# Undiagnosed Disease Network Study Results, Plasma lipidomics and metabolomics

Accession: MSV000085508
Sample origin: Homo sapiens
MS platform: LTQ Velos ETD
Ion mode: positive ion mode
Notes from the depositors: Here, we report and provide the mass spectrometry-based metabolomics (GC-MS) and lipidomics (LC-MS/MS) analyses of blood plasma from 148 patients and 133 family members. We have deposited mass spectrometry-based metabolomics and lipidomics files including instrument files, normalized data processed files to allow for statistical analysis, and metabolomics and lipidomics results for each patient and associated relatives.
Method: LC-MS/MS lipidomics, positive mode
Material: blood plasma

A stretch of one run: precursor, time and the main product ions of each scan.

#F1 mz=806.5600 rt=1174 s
# M/Z	rel. int.
146.982	0.426
184.073	0.035
491.254	0.028
601.519	0.237
623.501	1.000
747.493	0.559
806.567	0.317

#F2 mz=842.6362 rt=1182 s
# M/Z	rel. int.
92.112	0.015
102.022	0.015
125.000	0.044
131.991	0.019
138.011	0.016
146.982	0.092
184.073	1.000
211.058	0.017
385.436	0.015
411.861	0.016
474.905	0.016
518.017	0.017
545.998	0.022
577.773	0.016
658.520	0.037
659.527	0.116
757.402	0.016
783.523	0.119

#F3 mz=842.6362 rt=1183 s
# M/Z	rel. int.
184.142	0.101
528.473	0.025
550.437	0.018
657.592	0.044
701.855	0.024
767.730	0.011
782.644	0.138
783.639	1.000
784.682	0.687
806.530	0.015
810.854	0.015
824.386	0.018
825.389	0.010

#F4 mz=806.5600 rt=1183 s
# M/Z	rel. int.
146.982	0.441
184.073	0.090
491.252	0.023
601.518	0.237
623.501	1.000
747.493	0.552
806.567	0.326

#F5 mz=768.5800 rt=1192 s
# M/Z	rel. int.
184.060	1.000
185.039	0.149
186.004	0.029
264.264	0.017
265.285	0.017
480.425	0.011
526.380	0.030
527.351	0.062
528.444	0.018
585.501	0.029
586.618	0.016
587.629	0.066
588.665	0.014
605.770	0.020
627.569	0.021
644.572	0.011
708.593	0.035
709.541	0.170

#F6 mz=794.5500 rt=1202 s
# M/Z	rel. int.
104.107	0.010
125.000	0.036
146.982	0.135
184.073	1.000
185.077	0.034
589.519	0.057
590.522	0.018
611.500	0.119
612.504	0.036
735.494	0.035

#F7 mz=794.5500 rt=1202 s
# M/Z	rel. int.
184.095	0.386
611.589	0.168
735.549	1.000
736.182	0.029

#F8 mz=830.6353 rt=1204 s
# M/Z	rel. int.
104.106	0.047
125.000	0.037
146.982	0.189
184.073	1.000
185.077	0.085
251.017	0.031
312.098	0.031
414.445	0.036
445.270	0.070
536.347	0.037
551.884	0.033
625.522	0.050
647.426	0.094
647.565	0.372
649.586	0.041
654.815	0.035
730.694	0.033
771.554	0.086

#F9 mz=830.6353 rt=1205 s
# M/Z	rel. int.
184.009	0.060
502.418	0.031
504.395	0.078
550.351	0.023
647.545	0.142
689.487	0.031
707.542	0.029
764.706	0.024
770.889	0.111
771.596	1.000
772.643	0.225
790.677	0.035
791.727	0.049
794.674	0.074
795.661	0.025
798.751	0.024
812.772	0.034
813.612	0.027

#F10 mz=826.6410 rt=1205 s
# M/Z	rel. int.
97.894	0.025
104.107	0.057
125.000	0.027
146.982	0.032
166.061	0.032
184.073	1.000
185.075	0.060
279.147	0.147
280.151	0.047
317.354	0.024
340.659	0.027
341.910	0.026
372.819	0.026
397.026	0.026
643.520	0.035
646.493	0.033
685.070	0.029
776.340	0.027

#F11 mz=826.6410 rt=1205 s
# M/Z	rel. int.
184.027	0.188
279.193	0.252
462.388	0.081
464.400	0.137
490.505	0.114
520.430	0.073
543.554	0.062
643.662	0.083
767.522	1.000
768.792	0.294
783.634	0.056
790.717	0.095
791.721	0.068
792.635	0.047
794.688	0.085
796.879	0.097
808.752	0.138
809.682	0.054

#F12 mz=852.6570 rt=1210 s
# M/Z	rel. int.
184.091	0.127
283.256	0.142
464.328	0.098
478.369	0.109
490.480	0.312
609.938	0.087
669.627	0.132
733.418	0.085
735.647	0.235
792.567	0.302
793.586	0.839
794.717	1.000
803.817	0.082
817.776	0.164
821.773	0.107
823.473	0.080
834.736	0.244
835.709	0.272

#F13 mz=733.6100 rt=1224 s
# M/Z	rel. int.
184.077	1.000
185.060	0.286
186.054	0.108
587.624	0.013
609.758	0.016
714.876	0.013
715.677	0.157

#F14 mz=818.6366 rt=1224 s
# M/Z	rel. int.
184.063	0.394
458.415	0.013
478.465	0.024
479.473	0.014
504.569	0.014
505.432	0.022
507.252	0.027
526.436	0.013
562.146	0.012
578.505	0.019
635.672	0.029
677.726	0.024
690.234	0.084
695.622	0.011
758.849	0.064
759.739	0.276
760.702	1.000
800.781	0.023

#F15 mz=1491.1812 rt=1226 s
# M/Z	rel. int.
713.790	0.021
731.152	0.031
731.802	0.582
732.782	0.419
745.821	0.044
746.786	0.029
760.753	0.840
761.737	0.638
774.752	0.090
775.736	0.068
863.821	0.017
864.940	0.016
884.770	0.017
914.792	0.017
943.262	0.088
943.864	1.000
944.817	0.915
1433.307	0.021

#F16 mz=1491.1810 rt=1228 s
# M/Z	rel. int.
713.761	0.022
731.664	0.525
745.746	0.036
760.660	0.771
774.701	0.093
863.802	0.018
914.929	0.014
943.155	0.092
943.787	1.000
1432.326	0.014

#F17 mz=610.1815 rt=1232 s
# M/Z	rel. int.
147.066	0.027
149.045	0.150
167.055	0.023
221.084	0.295
225.043	0.024
239.095	0.106
266.999	0.077
281.051	0.174
285.009	0.247
299.061	0.148
326.966	0.021
344.976	0.041
355.070	1.000
373.081	0.013
400.984	0.144
415.036	0.107
418.995	0.057
489.055	0.025

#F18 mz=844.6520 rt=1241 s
# M/Z	rel. int.
184.081	0.071
478.469	0.014
504.554	0.024
505.520	0.026
526.311	0.056
659.725	0.282
661.633	0.022
702.160	0.048
712.136	0.012
784.788	0.037
785.672	0.170
786.759	1.000
809.737	0.013
814.436	0.084
815.376	0.030
821.278	0.012
832.697	0.024
833.739	0.023

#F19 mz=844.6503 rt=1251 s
# M/Z	rel. int.
184.153	0.125
502.407	0.056
504.333	0.029
506.518	0.045
507.480	0.042
526.378	0.066
527.371	0.029
659.661	0.425
661.619	0.030
687.681	0.031
688.568	0.034
701.750	0.170
702.590	0.120
784.658	0.144
785.643	0.463
786.696	1.000
814.388	0.068
826.823	0.063

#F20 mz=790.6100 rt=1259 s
# M/Z	rel. int.
125.000	0.037
127.004	0.012
184.073	1.000
185.077	0.408
186.077	0.398
187.081	0.083
188.082	0.014

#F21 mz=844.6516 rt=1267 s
# M/Z	rel. int.
184.120	0.195
550.536	0.033
659.771	0.068
661.681	0.012
698.695	0.010
703.622	0.014
755.161	0.017
774.676	0.013
785.663	0.351
786.725	1.000
806.741	0.015
808.844	0.012
826.870	0.018

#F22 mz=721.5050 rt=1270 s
# M/Z	rel. int.
166.206	0.030
184.054	1.000
185.131	0.114
187.176	0.030
381.250	0.028
421.353	0.035
466.559	0.040
489.381	0.029
575.797	0.050
591.546	0.058
596.651	0.076
597.718	0.192
611.375	0.035
661.421	0.115
663.677	0.036
686.291	0.034
703.503	0.048
704.786	0.071

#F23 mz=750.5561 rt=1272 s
# M/Z	rel. int.
184.108	1.000
185.079	0.261
186.081	0.036
359.331	0.019
364.282	0.077
387.381	0.023
390.378	0.115
392.364	0.087
603.678	0.029
604.736	0.026
609.534	0.041
625.660	0.751
626.656	0.597
651.653	0.031
663.507	0.080
706.663	0.030
707.651	0.053
732.624	0.074

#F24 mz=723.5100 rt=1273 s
# M/Z	rel. int.
184.133	0.154
185.148	0.052
186.212	0.066
553.394	0.055
576.952	0.043
582.695	0.045
598.701	0.115
599.672	0.444
608.590	0.061
625.601	0.321
662.951	0.097
663.626	0.587
664.532	1.000
679.689	0.056
704.686	0.101
705.663	0.298
706.589	0.154
714.313	0.071

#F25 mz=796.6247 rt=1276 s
# M/Z	rel. int.
184.068	1.000
198.062	0.089
264.271	0.023
265.273	0.016
482.456	0.016
613.555	0.090
614.680	0.011
615.672	0.069
616.648	0.017
617.668	0.010
633.729	0.017
653.650	0.018
654.622	0.109
655.625	0.228
737.542	0.651
738.574	0.010

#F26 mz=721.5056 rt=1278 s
# M/Z	rel. int.
124.999	0.018
184.073	1.000
185.077	0.234
186.078	0.142

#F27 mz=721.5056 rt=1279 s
# M/Z	rel. int.
184.068	1.000
185.114	0.280
186.046	0.142
186.942	0.025
283.333	0.052
403.200	0.018
437.366	0.019
479.489	0.047
480.451	0.068
597.576	0.044
615.883	0.021
645.603	0.019
661.755	0.036
663.526	0.034
685.844	0.039
702.699	0.024
703.639	0.069
704.532	0.018

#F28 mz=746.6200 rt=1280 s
# M/Z	rel. int.
184.105	1.000
185.022	0.097
504.529	0.010
505.433	0.013
603.678	0.036
604.666	0.185
605.635	0.265
727.706	0.074
728.728	0.059

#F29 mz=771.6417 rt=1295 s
# M/Z	rel. int.
184.073	1.000
185.072	0.020
367.199	0.011
504.486	0.021
630.683	0.012
710.668	0.027
711.672	0.173
712.655	0.047
753.773	0.120

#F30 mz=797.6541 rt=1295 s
# M/Z	rel. int.
184.097	1.000
185.079	0.047
186.089	0.018
737.652	0.110
738.656	0.063
779.765	0.143
